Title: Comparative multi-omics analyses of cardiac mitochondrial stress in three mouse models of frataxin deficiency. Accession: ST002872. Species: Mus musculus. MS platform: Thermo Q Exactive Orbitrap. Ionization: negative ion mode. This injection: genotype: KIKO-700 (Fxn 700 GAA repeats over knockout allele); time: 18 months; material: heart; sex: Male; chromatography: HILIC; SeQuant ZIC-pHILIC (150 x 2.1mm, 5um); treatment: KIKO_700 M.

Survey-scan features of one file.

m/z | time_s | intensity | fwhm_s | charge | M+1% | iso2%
378.981 | 809 | 4.0e4 | 17 | - | - | -
476.958 | 809 | 3.2e4 | 16 | - | - | -
274.872 | 809 | 2.4e4 | 16 | - | - | -
127.998 | 809 | 1.5e4 | 53 | - | - | -
128.039 | 811 | 4.6e4 | 13 | - | - | -
177.048 | 811 | 1.9e4 | 21 | - | - | -
146.009 | 811 | 1.7e4 | 7 | - | - | -
117.023 | 811 | 1.6e4 | 25 | - | - | -
177.004 | 811 | 1.4e4 | 11 | - | - | -
298.931 | 812 | 6.2e4 | 26 | - | - | -
150.001 | 812 | 3.0e4 | 7 | - | - | -
467.043 | 812 | 1.4e4 | 11 | - | - | -
330.870 | 812 | 1.3e4 | 20 | - | - | -
165.019 | 813 | 1.3e5 | 20 | 1 | 10 | -
742.068 | 813 | 5.7e4 | 15 | 1 | 23 | -
159.965 | 813 | 1.7e4 | 24 | - | - | -
564.063 | 813 | 1.6e4 | 12 | - | - | -
358.869 | 813 | 1.4e4 | 26 | - | - | -
170.082 | 813 | 1.4e4 | 28 | - | - | -
840.043 | 813 | 1.4e4 | 9 | - | - | -
206.046 | 813 | 1.2e4 | 25 | - | - | -
221.984 | 815 | 9.8e4 | 5 | - | - | -
209.019 | 815 | 2.3e4 | 21 | - | - | -
168.005 | 815 | 2.2e4 | 86 | - | - | -
227.202 | 815 | 2.1e4 | 145 | - | - | -
402.995 | 815 | 2.1e4 | 20 | - | - | -
144.992 | 815 | 1.5e4 | 8 | - | - | -
135.056 | 816 | 1.5e4 | 12 | - | - | -
199.097 | 816 | 1.3e4 | 20 | - | - | -
320.913 | 816 | 1.3e4 | 16 | - | - | -
118.030 | 816 | 1.2e4 | 25 | - | - | -
306.940 | 817 | 4.6e4 | 15 | - | - | -
156.925 | 817 | 1.6e4 | 21 | - | - | -
135.034 | 817 | 1.6e4 | 24 | - | - | -
89.046 | 817 | 1.5e4 | 71 | - | - | -
191.046 | 817 | 1.3e4 | 9 | - | - | -
380.934 | 817 | 1.2e4 | 12 | - | - | -
423.022 | 819 | 6.2e4 | 11 | - | - | -
326.973 | 819 | 3.7e4 | 17 | - | - | -
238.910 | 819 | 1.9e4 | 30 | - | - | -
109.000 | 819 | 1.7e4 | 247 | - | - | -
106.041 | 819 | 1.4e4 | 37 | - | - | -
136.015 | 819 | 1.4e4 | 16 | - | - | -
197.045 | 819 | 1.2e4 | 28 | - | - | -
228.996 | 820 | 4.1e4 | 16 | - | - | -
410.880 | 820 | 1.7e4 | 19 | - | - | -
254.959 | 821 | 4.3e4 | 72 | - | - | -
135.024 | 821 | 2.3e4 | 22 | - | - | -
304.991 | 821 | 1.4e4 | 12 | - | - | -
157.011 | 821 | 1.3e4 | 7 | - | - | -
193.062 | 823 | 1.2e4 | 12 | - | - | -
338.066 | 824 | 7.7e4 | 22 | - | - | -
288.084 | 824 | 5.5e4 | 20 | - | - | -
286.033 | 824 | 3.1e4 | 28 | - | - | -
261.073 | 824 | 2.4e4 | 14 | - | - | -
177.034 | 824 | 1.8e4 | 19 | - | - | -
151.026 | 824 | 1.5e4 | 35 | - | - | -
280.013 | 825 | 5.1e4 | 22 | - | - | -
243.062 | 825 | 2.5e4 | 21 | - | - | -
148.023 | 825 | 1.3e4 | 38 | - | - | -
156.001 | 827 | 1.8e4 | 286 | - | - | -
112.988 | 827 | 1.6e4 | 53 | - | - | -
165.055 | 828 | 1.9e4 | 273 | - | - | -
177.047 | 828 | 1.8e4 | 16 | - | - | -
263.475 | 828 | 1.8e4 | 32 | - | - | -
125.900 | 828 | 1.7e4 | 50 | - | - | -
213.026 | 828 | 1.3e4 | 43 | - | - | -
209.057 | 828 | 1.2e4 | 20 | - | - | -
128.030 | 829 | 2.1e4 | 16 | - | - | -
807.097 | 829 | 2.0e4 | 12 | - | - | -
119.030 | 829 | 1.9e4 | 287 | - | - | -
247.166 | 829 | 1.8e4 | 20 | - | - | -
114.030 | 829 | 1.6e4 | 71 | - | - | -
229.046 | 829 | 1.5e4 | 8 | - | - | -
677.089 | 829 | 1.5e4 | 12 | - | - | -
200.056 | 829 | 1.2e4 | 13 | - | - | -
709.121 | 831 | 1.3e5 | 14 | 1 | 23 | 12
306.067 | 831 | 1.3e5 | 12 | 2 | 26 | -
247.057 | 831 | 3.3e4 | 13 | - | - | -
829.079 | 831 | 3.1e4 | 16 | - | - | -
252.018 | 831 | 2.3e4 | 13 | - | - | -
139.999 | 831 | 2.0e4 | 271 | - | - | -
731.103 | 832 | 9.3e4 | 16 | 1 | 28 | -
753.085 | 832 | 5.2e4 | 17 | - | - | -
505.988 | 832 | 5.0e4 | 49 | - | - | -
851.060 | 832 | 2.3e4 | 13 | - | - | -
775.066 | 832 | 1.6e4 | 13 | - | - | -
769.051 | 832 | 1.3e4 | 12 | - | - | -
190.036 | 833 | 4.1e4 | 13 | - | - | -
152.002 | 833 | 2.9e4 | 16 | - | - | -
128.030 | 833 | 2.2e4 | 11 | - | - | -
649.094 | 833 | 1.7e4 | 13 | - | - | -
655.109 | 834 | 4.4e4 | 17 | - | - | -
166.054 | 834 | 1.5e4 | 86 | - | - | -
219.051 | 834 | 1.4e4 | 22 | - | - | -
205.025 | 834 | 1.2e4 | 21 | - | - | -
195.992 | 836 | 1.2e5 | 17 | - | - | -
128.040 | 836 | 2.1e4 | 15 | - | - | -
112.988 | 836 | 1.8e4 | 16 | - | - | -
554.122 | 837 | 1.4e4 | 11 | - | - | -
110.044 | 837 | 1.3e4 | 28 | - | - | -
197.045 | 837 | 1.2e4 | 9 | - | - | -
209.030 | 838 | 1.1e5 | 29 | - | - | -
154.026 | 838 | 3.7e4 | 87 | - | - | -
150.001 | 838 | 3.4e4 | 15 | - | - | -
128.072 | 838 | 1.3e4 | 23 | - | - | -
172.025 | 838 | 1.2e4 | 47 | - | - | -
143.054 | 840 | 1.5e4 | 59 | - | - | -
109.008 | 840 | 1.2e4 | 12 | - | - | -
238.910 | 841 | 1.5e4 | 28 | - | - | -
184.985 | 842 | 7.4e4 | 23 | - | - | -
118.998 | 842 | 5.9e4 | 20 | - | - | -
154.928 | 842 | 4.2e4 | 36 | - | - | -
119.031 | 842 | 1.9e4 | 102 | - | - | -
602.090 | 842 | 1.7e4 | 15 | - | - | -
410.880 | 842 | 1.3e4 | 13 | - | - | -
276.936 | 842 | 1.2e4 | 11 | - | - | -
236.023 | 844 | 5.6e4 | 13 | - | - | -
165.040 | 844 | 5.5e4 | 29 | - | - | -
154.975 | 844 | 4.4e4 | 16 | - | - | -
300.541 | 844 | 1.8e4 | 15 | - | - | -
156.925 | 844 | 1.4e4 | 30 | - | - | -
235.046 | 844 | 1.3e4 | 35 | - | - | -
434.851 | 844 | 1.2e4 | 27 | - | - | -
313.004 | 845 | 3.7e4 | 21 | - | - | -
149.009 | 845 | 1.5e4 | 13 | - | - | -
181.014 | 845 | 1.5e4 | 33 | - | - | -
170.082 | 845 | 1.4e4 | 69 | - | - | -
127.076 | 845 | 1.3e4 | 53 | - | - | -
394.906 | 845 | 1.3e4 | 17 | - | - | -
168.041 | 845 | 1.3e4 | 31 | - | - | -
358.943 | 845 | 1.2e4 | 22 | - | - | -
320.913 | 845 | 1.2e4 | 29 | - | - | -
401.060 | 846 | 1.4e4 | 8 | - | - | -
185.045 | 846 | 1.2e4 | 16 | - | - | -
303.083 | 848 | 4.4e4 | 17 | - | - | -
98.967 | 848 | 3.3e4 | 72 | - | - | -
333.030 | 848 | 3.2e4 | 7 | - | - | -
272.883 | 848 | 2.8e4 | 32 | - | - | -
763.044 | 848 | 2.0e4 | 15 | - | - | -
119.039 | 848 | 1.9e4 | 250 | - | - | -
275.088 | 848 | 1.4e4 | 9 | - | - | -
138.039 | 848 | 1.4e4 | 28 | - | - | -
150.001 | 849 | 3.6e4 | 11 | - | - | -
687.050 | 851 | 9.5e4 | 17 | 1 | 25 | -
588.075 | 851 | 2.9e4 | 15 | - | - | -
785.026 | 851 | 2.5e4 | 15 | - | - | -
274.872 | 851 | 2.3e4 | 36 | - | - | -
232.082 | 851 | 1.5e4 | 20 | - | - | -
109.008 | 851 | 1.5e4 | 11 | - | - | -
110.001 | 851 | 1.4e4 | 114 | - | - | -
73.899 | 851 | 1.2e4 | 8 | - | - | -
807.008 | 852 | 2.5e4 | 16 | - | - | -
152.071 | 852 | 1.6e4 | 115 | - | - | -
260.964 | 852 | 1.4e4 | 30 | - | - | -
161.010 | 852 | 1.3e4 | 28 | - | - | -
292.958 | 852 | 1.2e4 | 24 | - | - | -
261.073 | 853 | 3.6e4 | 15 | - | - | -
709.032 | 853 | 2.6e4 | 17 | - | - | -
172.958 | 853 | 1.5e4 | 48 | - | - | -
192.991 | 853 | 1.3e4 | 86 | - | - | -
260.976 | 855 | 8.1e4 | 65 | - | - | -
189.124 | 855 | 6.6e4 | 20 | - | - | -
192.958 | 855 | 1.2e4 | 20 | - | - | -
217.980 | 856 | 1.9e4 | 15 | - | - | -
136.007 | 856 | 1.7e4 | 13 | - | - | -
276.940 | 856 | 1.7e4 | 27 | - | - | -
112.987 | 856 | 1.6e4 | 9 | - | - | -
388.993 | 857 | 3.1e4 | 13 | - | - | -
164.994 | 857 | 1.8e4 | 73 | - | - | -
173.057 | 857 | 1.3e4 | 17 | - | - | -
387.045 | 859 | 6.7e4 | 15 | - | - | -
395.088 | 859 | 6.0e4 | 16 | - | - | -
282.957 | 859 | 3.6e4 | 32 | - | - | -
311.050 | 860 | 3.9e4 | 12 | - | - | -
229.046 | 860 | 2.1e4 | 12 | - | - | -
283.028 | 860 | 2.0e4 | 38 | - | - | -
409.026 | 860 | 1.8e4 | 9 | - | - | -
328.925 | 860 | 1.2e4 | 11 | - | - | -
247.057 | 861 | 9.0e4 | 12 | - | - | -
272.061 | 861 | 2.2e4 | 15 | - | - | -
118.969 | 861 | 1.5e4 | 30 | - | - | -
208.947 | 861 | 1.4e4 | 7 | - | - | -
210.972 | 864 | 3.7e4 | 15 | - | - | -
149.988 | 864 | 2.3e4 | 87 | - | - | -
128.031 | 864 | 2.1e4 | 61 | - | - | -
166.062 | 864 | 1.2e4 | 16 | - | - | -
186.965 | 865 | 1.9e4 | 19 | - | - | -
288.950 | 865 | 1.7e4 | 11 | - | - | -
163.061 | 865 | 1.5e4 | 263 | - | - | -
110.044 | 865 | 1.4e4 | 11 | - | - | -
155.010 | 867 | 1.9e4 | 98 | - | - | -
132.995 | 867 | 1.5e4 | 8 | - | - | -
100.012 | 867 | 1.5e4 | 19 | - | - | -
89.002 | 867 | 1.3e4 | 190 | - | - | -
744.083 | 868 | 5.0e4 | 19 | 1 | 29 | -
252.915 | 868 | 3.4e4 | 17 | - | - | -
208.937 | 868 | 2.0e4 | 9 | - | - | -
232.979 | 868 | 1.7e4 | 8 | - | - | -
535.084 | 869 | 1.0e5 | 28 | 2 | 42 | -
118.942 | 869 | 4.2e4 | 20 | - | - | -
314.896 | 869 | 4.0e4 | 23 | - | - | -
366.026 | 869 | 2.6e4 | 16 | - | - | -
304.982 | 869 | 1.9e4 | 5 | - | - | -
312.894 | 869 | 1.5e4 | 16 | - | - | -
197.057 | 869 | 1.3e4 | 55 | - | - | -
187.025 | 869 | 1.2e4 | 11 | - | - | -
264.942 | 871 | 5.7e4 | 12 | - | - | -
166.975 | 871 | 3.7e4 | 16 | - | - | -
254.904 | 871 | 2.5e4 | 16 | - | - | -
112.987 | 871 | 1.8e4 | 19 | - | - | -
232.883 | 871 | 1.5e4 | 13 | - | - | -
178.950 | 871 | 1.5e4 | 13 | - | - | -
180.017 | 871 | 1.4e4 | 36 | - | - | -
178.963 | 872 | 6.1e4 | 20 | - | - | -
336.858 | 872 | 5.4e4 | 13 | - | - | -
168.981 | 872 | 4.9e4 | 27 | - | - | -
176.917 | 872 | 3.7e4 | 11 | - | - | -
218.905 | 872 | 3.6e4 | 16 | - | - | -
536.084 | 872 | 2.1e4 | 26 | - | - | -
194.920 | 872 | 2.1e4 | 8 | - | - | -
195.927 | 873 | 6.5e4 | 12 | - | - | -
206.002 | 873 | 3.6e4 | 20 | - | - | -
320.977 | 873 | 3.3e4 | 13 | - | - | -
97.959 | 873 | 2.3e4 | 16 | - | - | -
191.046 | 873 | 1.6e4 | 139 | - | - | -
260.873 | 873 | 1.5e4 | 12 | - | - | -
128.072 | 873 | 1.2e4 | 19 | - | - | -
433.983 | 875 | 8.8e4 | 13 | - | - | -
200.945 | 875 | 6.4e4 | 22 | - | - | -
259.839 | 875 | 3.1e4 | 11 | - | - | -
314.877 | 875 | 2.7e4 | 11 | - | - | -
218.944 | 875 | 2.6e4 | 16 | - | - | -
292.905 | 875 | 1.5e4 | 16 | - | - | -
83.014 | 875 | 1.2e4 | 20 | - | - | -
197.885 | 875 | 1.2e4 | 11 | - | - | -
196.885 | 876 | 9.2e4 | 16 | - | - | -
336.868 | 876 | 4.5e4 | 17 | - | - | -
272.914 | 876 | 2.3e4 | 17 | - | - | -
304.924 | 876 | 2.1e4 | 15 | - | - | -
314.886 | 876 | 1.7e4 | 17 | - | - | -
193.062 | 876 | 1.5e4 | 47 | - | - | -
197.045 | 876 | 1.4e4 | 122 | - | - | -
175.040 | 876 | 1.3e4 | 22 | - | - | -
89.045 | 876 | 1.3e4 | 86 | - | - | -
161.009 | 876 | 1.3e4 | 7 | - | - | -
118.030 | 876 | 1.2e4 | 39 | - | - | -
216.919 | 877 | 1.2e5 | 23 | - | - | -
103.004 | 877 | 8.7e4 | 26 | - | - | -
167.504 | 877 | 8.1e4 | 16 | - | - | -
455.963 | 877 | 5.1e4 | 15 | - | - | -
160.025 | 877 | 3.4e4 | 23 | - | - | -
238.891 | 877 | 3.2e4 | 16 | - | - | -
604.070 | 877 | 2.8e4 | 18 | - | - | -
288.987 | 877 | 2.6e4 | 15 | - | - | -
254.949 | 877 | 2.2e4 | 16 | - | - | -
553.931 | 877 | 1.7e4 | 11 | - | - | -
477.946 | 877 | 1.6e4 | 9 | - | - | -
135.031 | 879 | 6.6e4 | 24 | - | - | -
131.082 | 879 | 4.9e4 | 23 | - | - | -
181.938 | 879 | 2.3e4 | 19 | - | - | -
354.061 | 879 | 1.9e4 | 26 | - | - | -
154.919 | 879 | 1.4e4 | 19 | - | - | -
180.981 | 879 | 1.4e4 | 16 | - | - | -
327.114 | 879 | 1.3e4 | 78 | - | - | -
158.127 | 879 | 1.2e4 | 41 | - | - | -
223.009 | 879 | 1.2e4 | 18 | - | - | -
238.901 | 880 | 4.4e4 | 23 | - | - | -
254.982 | 880 | 4.2e4 | 22 | - | - | -
270.925 | 880 | 4.2e4 | 20 | - | - | -
380.543 | 880 | 1.7e4 | 15 | - | - | -
112.987 | 880 | 1.5e4 | 5 | - | - | -
197.057 | 880 | 1.4e4 | 23 | - | - | -
343.050 | 880 | 1.3e4 | 12 | - | - | -
189.040 | 880 | 1.3e4 | 9 | - | - | -
357.998 | 881 | 7.5e4 | 22 | - | - | -
390.525 | 881 | 3.6e4 | 13 | - | - | -
336.878 | 881 | 2.9e4 | 26 | - | - | -
276.109 | 881 | 1.2e4 | 22 | - | - | -
282.948 | 883 | 1.6e4 | 8 | - | - | -
230.997 | 884 | 1.4e4 | 9 | - | - | -
159.114 | 886 | 5.2e4 | 23 | - | - | -
114.936 | 887 | 4.0e4 | 10 | - | - | -
272.883 | 887 | 3.1e4 | 12 | - | - | -
173.118 | 887 | 1.4e4 | 50 | - | - | -
200.961 | 888 | 2.9e4 | 58 | - | - | -
354.043 | 888 | 2.0e4 | 15 | - | - | -
137.044 | 888 | 1.3e4 | 43 | - | - | -
150.001 | 890 | 3.0e4 | 8 | - | - | -
158.950 | 890 | 1.8e4 | 115 | - | - | -
216.928 | 891 | 9.5e4 | 82 | - | - | -
98.967 | 891 | 3.9e4 | 186 | - | - | -
177.048 | 891 | 2.3e4 | 73 | - | - | -
128.040 | 891 | 2.2e4 | 110 | - | - | -
320.913 | 891 | 1.4e4 | 48 | - | - | -
208.934 | 891 | 1.2e4 | 8 | - | - | -
141.023 | 891 | 1.2e4 | 14 | - | - | -
298.931 | 892 | 4.2e4 | 61 | - | - | -
314.905 | 892 | 2.9e4 | 49 | - | - | -
181.947 | 892 | 1.7e4 | 144 | - | - | -
292.915 | 892 | 1.2e4 | 20 | - | - | -
132.057 | 892 | 1.2e4 | 83 | - | - | -
154.928 | 894 | 4.1e4 | 167 | - | - | -
97.041 | 894 | 1.3e4 | 35 | - | - | -
156.998 | 894 | 1.3e4 | 56 | - | - | -
127.076 | 896 | 1.2e4 | 56 | - | - | -
239.140 | 898 | 1.8e4 | 275 | - | - | -
189.040 | 898 | 1.7e4 | 23 | - | - | -
185.057 | 898 | 1.5e4 | 43 | - | - | -
308.057 | 898 | 1.3e4 | 38 | - | - | -
191.010 | 899 | 3.5e4 | 10 | - | - | -
336.887 | 899 | 2.5e4 | 78 | - | - | -
132.982 | 899 | 2.2e4 | 162 | - | - | -
260.964 | 899 | 1.7e4 | 160 | - | - | -
358.943 | 899 | 1.6e4 | 52 | - | - | -
238.910 | 899 | 1.4e4 | 15 | - | - | -
187.072 | 901 | 1.2e4 | 9 | - | - | -
201.113 | 902 | 1.3e4 | 23 | - | - | -
143.054 | 902 | 1.3e4 | 105 | - | - | -
109.008 | 902 | 1.2e4 | 45 | - | - | -
150.001 | 903 | 3.0e4 | 18 | - | - | -
332.960 | 903 | 2.1e4 | 20 | - | - | -
191.035 | 903 | 2.0e4 | 277 | - | - | -
372.970 | 903 | 1.3e4 | 19 | - | - | -
151.026 | 903 | 1.3e4 | 52 | - | - | -
310.978 | 905 | 3.5e4 | 19 | - | - | -
213.002 | 905 | 3.2e4 | 23 | - | - | -
230.151 | 905 | 3.2e4 | 22 | - | - | -
112.012 | 905 | 2.4e4 | 45 | - | - | -
295.004 | 905 | 2.0e4 | 19 | - | - | -
166.062 | 905 | 1.3e4 | 76 | - | - | -
304.188 | 906 | 7.0e4 | 23 | 1 | 13 | -
135.031 | 906 | 6.5e4 | 18 | - | - | -
273.010 | 906 | 3.0e4 | 23 | - | - | -
150.042 | 906 | 2.1e4 | 181 | - | - | -
293.997 | 906 | 2.0e4 | 27 | - | - | -
217.016 | 906 | 1.6e4 | 19 | - | - | -
192.991 | 906 | 1.2e4 | 48 | - | - | -
294.993 | 907 | 8.1e4 | 26 | - | - | -
114.936 | 907 | 4.2e4 | 16 | - | - | -
114.030 | 907 | 1.6e4 | 49 | - | - | -
125.900 | 907 | 1.3e4 | 27 | - | - | -
117.015 | 907 | 1.3e4 | 165 | - | - | -
276.109 | 907 | 1.2e4 | 16 | - | - | -
188.035 | 909 | 1.9e4 | 238 | - | - | -
225.998 | 909 | 1.4e4 | 9 | - | - | -
206.046 | 909 | 1.3e4 | 70 | - | - | -
157.014 | 909 | 1.2e4 | 22 | - | - | -
304.061 | 910 | 9.1e4 | 18 | - | - | -
175.025 | 910 | 5.8e4 | 18 | - | - | -
118.005 | 911 | 1.5e4 | 26 | - | - | -
98.036 | 911 | 1.4e4 | 41 | - | - | -
190.950 | 911 | 1.4e4 | 20 | - | - | -
200.955 | 911 | 1.2e4 | 27 | - | - | -
422.087 | 915 | 2.7e4 | 14 | - | - | -
128.030 | 915 | 2.0e4 | 71 | - | - | -
114.002 | 915 | 1.9e4 | 251 | - | - | -
136.991 | 915 | 1.4e4 | 73 | - | - | -
154.026 | 917 | 3.1e4 | 42 | - | - | -
135.031 | 918 | 6.4e4 | 37 | - | - | -
582.027 | 918 | 2.0e4 | 16 | - | - | -
166.054 | 918 | 1.8e4 | 174 | - | - | -
197.056 | 918 | 1.2e4 | 11 | - | - | -
181.050 | 920 | 1.9e4 | 250 | - | - | -
185.045 | 920 | 1.5e4 | 189 | - | - | -
172.025 | 920 | 1.5e4 | 23 | - | - | -
506.030 | 920 | 1.4e4 | 8 | - | - | -
484.048 | 921 | 9.2e4 | 16 | 1 | 18 | -
112.987 | 921 | 1.7e4 | 35 | - | - | -
560.044 | 922 | 2.0e4 | 12 | - | - | -
604.008 | 924 | 1.2e4 | 12 | - | - | -
173.118 | 924 | 1.2e4 | 42 | - | - | -
201.113 | 925 | 1.2e4 | 98 | - | - | -
238.981 | 928 | 2.4e4 | 68 | - | - | -
144.981 | 928 | 1.5e4 | 91 | - | - | -
129.970 | 928 | 1.2e4 | 41 | - | - | -
128.031 | 929 | 1.8e4 | 23 | - | - | -
154.965 | 930 | 1.0e5 | 21 | - | - | -
193.050 | 930 | 1.4e4 | 16 | - | - | -
365.031 | 930 | 1.4e4 | 33 | - | - | -
132.868 | 930 | 1.4e4 | 29 | - | - | -
116.983 | 932 | 5.2e4 | 35 | - | - | -
114.936 | 932 | 4.0e4 | 10 | - | - | -
323.146 | 932 | 2.4e4 | 18 | - | - | -
157.033 | 932 | 1.2e4 | 11 | - | - | -
150.001 | 935 | 3.4e4 | 46 | - | - | -
276.940 | 935 | 1.7e4 | 63 | - | - | -
117.024 | 935 | 1.2e4 | 26 | - | - | -
99.028 | 936 | 1.3e4 | 56 | - | - | -
177.032 | 937 | 2.9e4 | 218 | - | - | -
144.992 | 937 | 1.4e4 | 11 | - | - | -
197.057 | 937 | 1.4e4 | 52 | - | - | -
177.048 | 941 | 2.3e4 | 114 | - | - | -
97.041 | 944 | 1.3e4 | 79 | - | - | -
240.871 | 945 | 4.1e4 | 35 | - | - | -
160.893 | 945 | 1.9e4 | 24 | - | - | -
242.873 | 945 | 1.8e4 | 37 | - | - | -
112.987 | 945 | 1.7e4 | 20 | - | - | -
239.871 | 945 | 1.5e4 | 30 | - | - | -
313.186 | 945 | 1.5e4 | 19 | - | - | -
